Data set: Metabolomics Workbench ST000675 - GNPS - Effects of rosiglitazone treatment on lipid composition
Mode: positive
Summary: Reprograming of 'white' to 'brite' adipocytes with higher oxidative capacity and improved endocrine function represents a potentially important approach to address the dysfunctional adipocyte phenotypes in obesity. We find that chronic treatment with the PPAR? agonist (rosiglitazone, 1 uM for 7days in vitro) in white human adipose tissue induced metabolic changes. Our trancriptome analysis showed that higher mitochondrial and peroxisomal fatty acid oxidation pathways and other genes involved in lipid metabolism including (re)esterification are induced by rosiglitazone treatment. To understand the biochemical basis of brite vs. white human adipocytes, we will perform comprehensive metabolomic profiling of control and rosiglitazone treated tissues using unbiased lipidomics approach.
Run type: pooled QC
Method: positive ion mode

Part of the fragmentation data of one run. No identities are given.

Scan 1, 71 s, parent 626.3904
strong (>30%): 568.3406
medium (5-30%): 184.0728 566.3204 626.3906
weak (<5%): 104.1056 550.3282 564.3088

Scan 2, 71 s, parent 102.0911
strong (>30%): 60.0482 102.0942
medium (5-30%): 58.0699 60.0859 74.1001

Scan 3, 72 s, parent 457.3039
strong (>30%): 457.3022
medium (5-30%): 59.0625 399.2553
weak (<5%): 119.0858 337.2013

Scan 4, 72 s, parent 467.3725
strong (>30%): 413.3403 467.3688
medium (5-30%): 403.3649 431.3419 449.3503
weak (<5%): 91.0554

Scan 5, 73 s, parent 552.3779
strong (>30%): 494.3266
medium (5-30%): 184.0754 476.3022 535.3889 552.3818
weak (<5%): 104.1034

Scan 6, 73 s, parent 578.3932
strong (>30%): 520.3398
medium (5-30%): 184.0729 502.3307 578.3922
weak (<5%): 451.1631

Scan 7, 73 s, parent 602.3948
strong (>30%): 544.3387
medium (5-30%): 184.0714 602.3877
weak (<5%): 104.1097 483.2517 526.3327 542.3132

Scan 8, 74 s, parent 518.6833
strong (>30%): 184.0723 404.2883
medium (5-30%): 104.1109 500.3686

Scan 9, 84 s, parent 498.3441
strong (>30%): 184.0729 498.3476
medium (5-30%): 185.0750 186.0783 480.3351
weak (<5%): 86.0982 124.9969 127.0073 372.9667 421.2648 481.3863

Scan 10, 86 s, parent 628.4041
strong (>30%): 570.3585
medium (5-30%): 184.0721 543.3173
weak (<5%): 104.1037 355.0729 459.2556 497.3457 552.3499 557.4474 593.4948 611.2195 611.4812

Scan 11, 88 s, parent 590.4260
strong (>30%): 573.3971 590.4276
medium (5-30%): 133.0826 177.1058 291.2305 447.2513
weak (<5%): 71.0885 117.0877 165.0837 247.2039 441.3112 485.3310 487.2093 503.2951 530.3186 531.2323 531.2469

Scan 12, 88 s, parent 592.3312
strong (>30%): 533.2639 592.3397
medium (5-30%): 557.4587
weak (<5%): 104.1074 146.9831 344.1660

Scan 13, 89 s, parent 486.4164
strong (>30%): 415.3574 433.3648 469.3904
medium (5-30%): 245.2310 291.2322 347.2902 367.3546 397.3416 405.3615 405.3831 426.2303 451.3205 451.3654 486.4172
weak (<5%): 85.0297 133.1073 149.1359 169.1178 309.2530 331.3506

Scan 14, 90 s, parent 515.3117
strong (>30%): 515.3104
medium (5-30%): 104.1076 286.9391 316.9511 478.2696 478.3307 485.7797
weak (<5%): 86.1028 104.1269 162.9456 184.0732 240.0989 313.2667 419.2570 431.1828 431.2027 475.2223 478.2403

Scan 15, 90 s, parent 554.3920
strong (>30%): 496.3412
medium (5-30%): 184.0726 478.3293 554.3950
weak (<5%): 104.1084

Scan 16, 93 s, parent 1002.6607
strong (>30%): 991.6751 1002.6616
medium (5-30%): 496.3479 518.3253
weak (<5%): 104.1041 184.0744 459.2505 478.3415 497.3554 534.3006 754.9800 992.6741

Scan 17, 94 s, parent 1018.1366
strong (>30%): 1018.1386
medium (5-30%): 184.0725 496.3355 522.3550
weak (<5%): 104.1075 478.3222 496.3799 504.3507 510.3611 521.3406 522.3260 523.3810 770.4620 1014.8510

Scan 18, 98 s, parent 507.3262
strong (>30%): 459.2464 496.3424 507.3262
medium (5-30%): 104.1080 184.0743 478.3327
weak (<5%): 86.0977 313.2725 342.0377 459.2217 498.3105

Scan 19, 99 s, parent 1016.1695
strong (>30%): 1016.1661
medium (5-30%): 496.3389 518.3271 519.3183 991.6735 992.6812 1013.6603
weak (<5%): 104.1076 184.0692 459.2541 461.2588 497.3310 497.3481 510.3430 510.3542 520.3275 522.3497 544.3500 755.4890 1014.6224 1014.6353 1014.6581

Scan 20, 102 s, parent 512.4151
strong (>30%): 512.4168
medium (5-30%): 89.0607 133.0853 177.1087 184.0731 185.0762 186.0780 327.1989 477.3978 494.3588 495.3973
weak (<5%): 86.0993 104.1074 239.1539 257.2439 327.2813 417.3740 441.3664 441.3803 459.3744 459.3978 495.3454

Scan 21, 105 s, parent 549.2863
strong (>30%): 549.2899
medium (5-30%): 59.0627 184.0772 336.1742 504.3610 532.1980
weak (<5%): 435.1643

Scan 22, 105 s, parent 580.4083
strong (>30%): 522.3557
medium (5-30%): 184.0723 504.3471 580.4084
weak (<5%): 104.1073

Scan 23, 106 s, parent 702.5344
strong (>30%): 702.5350
medium (5-30%): 503.3076 642.3024
weak (<5%): 89.0603 133.0853 177.1113 184.0719 203.0056 221.1340 265.1661 309.1917 353.2194 397.2356 459.2749 485.2571 539.1891 539.2113 544.3349 544.3505 562.3170 685.4929 685.5187

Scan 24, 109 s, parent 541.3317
strong (>30%): 541.3283
medium (5-30%): 104.1092 219.1743 281.2453 321.2141 481.1566 481.3463 483.3598 483.3792 496.4128 504.3445 505.4247 511.7951 523.4351
weak (<5%): 184.0755 240.1036 393.1698 470.4078 481.1868 487.4197 506.4341 524.3276

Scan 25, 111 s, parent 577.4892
strong (>30%): 577.4818
medium (5-30%): 147.1193 165.1241 532.2951 559.4692
weak (<5%): 59.0649 120.0878 161.1252 184.0764 517.3895 532.2842 541.4501 559.4925

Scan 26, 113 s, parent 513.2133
strong (>30%): 457.1520 513.2146
weak (<5%): 250.9825

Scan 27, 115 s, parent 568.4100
strong (>30%): 510.3567
medium (5-30%): 184.0728 492.3465 568.4120
weak (<5%): 104.1082

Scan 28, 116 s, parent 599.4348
strong (>30%): 319.1953 470.2333
medium (5-30%): 59.0609 163.1141 184.0729 219.1742 512.3600 526.2785 599.4332
weak (<5%): 59.0701 510.3758 510.3997 539.2204

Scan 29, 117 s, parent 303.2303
strong (>30%): 303.2273
medium (5-30%): 131.0861 138.9657 147.1190 181.0118 285.2259
weak (<5%): 175.1497

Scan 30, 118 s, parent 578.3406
strong (>30%): 533.2877 578.3387
medium (5-30%): 88.1144 119.0844 120.0904 184.0714 399.1978 449.1517 518.2383 522.3500 532.2851
weak (<5%): 88.1245 133.0675 134.0650 139.1122 237.1658 263.1283 264.1320 435.1589 518.2625 533.3081

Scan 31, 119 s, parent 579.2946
strong (>30%): 59.0662 523.3564
medium (5-30%): 59.0583 88.1152 259.0143

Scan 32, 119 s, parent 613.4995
strong (>30%): 560.4709 578.4763 596.4913
medium (5-30%): 125.1121 420.3511 510.3636 551.3063 553.2956 554.2621 560.4984 577.4706
weak (<5%): 83.0606 104.1065 263.2405 510.3527 531.3685 553.2716 596.5243

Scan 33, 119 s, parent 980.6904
strong (>30%): 532.3387
medium (5-30%): 473.2642 980.6884
weak (<5%): 534.3505

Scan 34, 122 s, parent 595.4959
strong (>30%): 184.0729 559.4698 577.4883 595.4982
medium (5-30%): 81.0690 185.0772 279.2250 295.2304 316.2059 405.3701 431.3455 435.3630 463.3914 475.3055 508.3878 535.2732 535.2945 537.3710 542.4533 559.4904 560.4664
weak (<5%): 535.3607

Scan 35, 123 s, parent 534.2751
strong (>30%): 433.1563 534.2745
medium (5-30%): 321.0262 335.1794 377.0932 478.2121
weak (<5%): 223.0531 244.9984 279.1139 489.2178

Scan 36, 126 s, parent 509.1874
strong (>30%): 509.1862
medium (5-30%): 223.0540 279.1161 397.0653 453.1256
weak (<5%): 104.1058 104.1157 125.0024 147.0251 159.0752 159.0832 215.1381 241.0619 243.1673 271.1999 321.0263 335.1755 379.0963 435.1526 436.1585

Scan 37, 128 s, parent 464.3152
strong (>30%): 292.2977 464.3102
medium (5-30%): 155.0067 171.1376 310.3123
weak (<5%): 404.1651

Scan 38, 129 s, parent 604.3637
strong (>30%): 531.2776 546.3529 604.3724
medium (5-30%): 74.0974 341.3141
weak (<5%): 119.0887 341.3032 487.2841

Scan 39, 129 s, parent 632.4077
strong (>30%): 101.1100 102.1273 533.2857 546.3512 547.3575
medium (5-30%): 100.1158 263.1156 531.2730 532.2803 591.3801

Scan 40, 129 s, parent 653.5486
strong (>30%): 123.0921 653.5478
medium (5-30%): 59.0632 295.1983 296.2049 313.2242 552.4367 593.3786 593.3981
weak (<5%): 296.1894 375.1889 593.3467 633.4388

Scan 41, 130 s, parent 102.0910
strong (>30%): 60.0469 102.0931
medium (5-30%): 58.0678 60.0839
weak (<5%): 72.0824 74.0995

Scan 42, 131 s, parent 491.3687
strong (>30%): 491.3728
medium (5-30%): 435.1932
weak (<5%): 183.0421

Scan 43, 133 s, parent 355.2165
strong (>30%): 295.1947
medium (5-30%): 355.2191
weak (<5%): 313.2047

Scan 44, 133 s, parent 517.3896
strong (>30%): 517.3855
medium (5-30%): 237.1433 239.1540 405.1126 457.1791 461.1912
weak (<5%): 223.0495 301.2162 321.2262

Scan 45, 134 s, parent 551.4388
strong (>30%): 295.1957 534.2850
medium (5-30%): 119.0871 184.0695 313.2125 487.2763 491.3215 506.3602 507.3729 521.2707 522.2748 551.4311
weak (<5%): 104.1022 120.0908 133.0700 135.0756 236.9926 240.0945 534.4290

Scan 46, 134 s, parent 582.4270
strong (>30%): 524.3725
medium (5-30%): 184.0740 506.3611 582.4279
weak (<5%): 104.1070

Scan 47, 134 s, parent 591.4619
strong (>30%): 591.4624
medium (5-30%): 339.2531
weak (<5%): 59.0623 59.0696 219.1125 311.2248 337.2367 471.1372 471.1634 531.3907 533.3479 556.4542 573.4529 574.4578

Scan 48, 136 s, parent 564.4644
strong (>30%): 505.2601 529.4343 547.4448 564.4605
medium (5-30%): 104.1080 294.1031 379.2916 397.3091 415.3200 433.3287 493.3913 504.2667 504.3062 505.2378 506.3626 511.4240 519.4078 523.2007 546.3425
weak (<5%): 340.2644 493.4091 508.2966

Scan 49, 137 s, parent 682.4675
strong (>30%): 622.3436
medium (5-30%): 104.1064 554.3361 554.8409 682.4600
weak (<5%): 262.0707 459.2006 562.2916 605.1977 620.2726 622.2634 622.2782 661.1993 665.4487

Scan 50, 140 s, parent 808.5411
strong (>30%): 546.3541 547.3582 808.5381
medium (5-30%): 487.2803 488.2841
weak (<5%): 104.1078 543.3469

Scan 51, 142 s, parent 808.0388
strong (>30%): 546.3546
medium (5-30%): 487.2792 808.0352
weak (<5%): 544.6168

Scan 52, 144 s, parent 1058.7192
strong (>30%): 1058.7179
medium (5-30%): 524.3740 546.3484 1047.7351
weak (<5%): 104.1058 546.3743 547.3433 547.3619 549.3577 1047.6825

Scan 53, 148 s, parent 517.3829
strong (>30%): 517.3829
medium (5-30%): 237.1458 303.2331 321.2404
weak (<5%): 473.4197

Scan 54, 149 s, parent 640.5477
strong (>30%): 584.2547 640.5524
medium (5-30%): 279.2337 297.2426 527.1949 528.1852 559.4597 583.2188 583.2598 623.3078 623.3306
weak (<5%): 339.0333 394.0914 395.0801 405.3840 435.3442 470.1227 577.4695 583.2443 584.2973 595.4833 622.4235

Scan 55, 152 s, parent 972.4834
strong (>30%): 637.3055
medium (5-30%): 581.2432 654.3320 972.4815
weak (<5%): 525.1785 638.3118

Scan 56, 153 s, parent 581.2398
strong (>30%): 581.2441
medium (5-30%): 337.0246 393.0868 525.1813
weak (<5%): 147.1168 161.1258 163.0124 239.0509 413.0656 469.1087 469.1230 469.1458 521.1876

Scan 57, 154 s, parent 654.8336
strong (>30%): 581.2437 637.3052
medium (5-30%): 525.1811 582.2455 638.3098
weak (<5%): 337.0237 393.0863 469.1176

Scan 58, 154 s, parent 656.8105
strong (>30%): 583.2505 637.3054 639.3126
medium (5-30%): 527.1873 581.2430 582.2507 656.8125
weak (<5%): 337.0252 394.0885 525.1855 526.1820 638.3085 640.3127 654.3329

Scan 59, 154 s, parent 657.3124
strong (>30%): 584.2496 640.3170
medium (5-30%): 528.1904 581.2430 582.2444 583.2501 637.3086 638.3092 639.3130
weak (<5%): 337.0229 393.0872 525.1859 526.1777 527.1913 654.3336

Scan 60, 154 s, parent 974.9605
strong (>30%): 637.3040 659.2883 974.9604
medium (5-30%): 581.2455 638.3122 639.3046 654.3251 966.4511
weak (<5%): 525.1830 582.2491 640.3085 655.3354 660.2829

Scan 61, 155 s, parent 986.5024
strong (>30%): 637.3052 682.3652 986.5034
medium (5-30%): 581.2434 654.3330 683.3685
weak (<5%): 659.2870 676.2482

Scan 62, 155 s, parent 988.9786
strong (>30%): 659.2916 682.3672 988.9767
medium (5-30%): 637.3004 638.3027
weak (<5%): 637.2701 639.3198 659.2455 682.3359

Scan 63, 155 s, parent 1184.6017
strong (>30%): 531.2728 1184.6000
medium (5-30%): 548.3026
weak (<5%): 119.0874 397.1998 637.3081
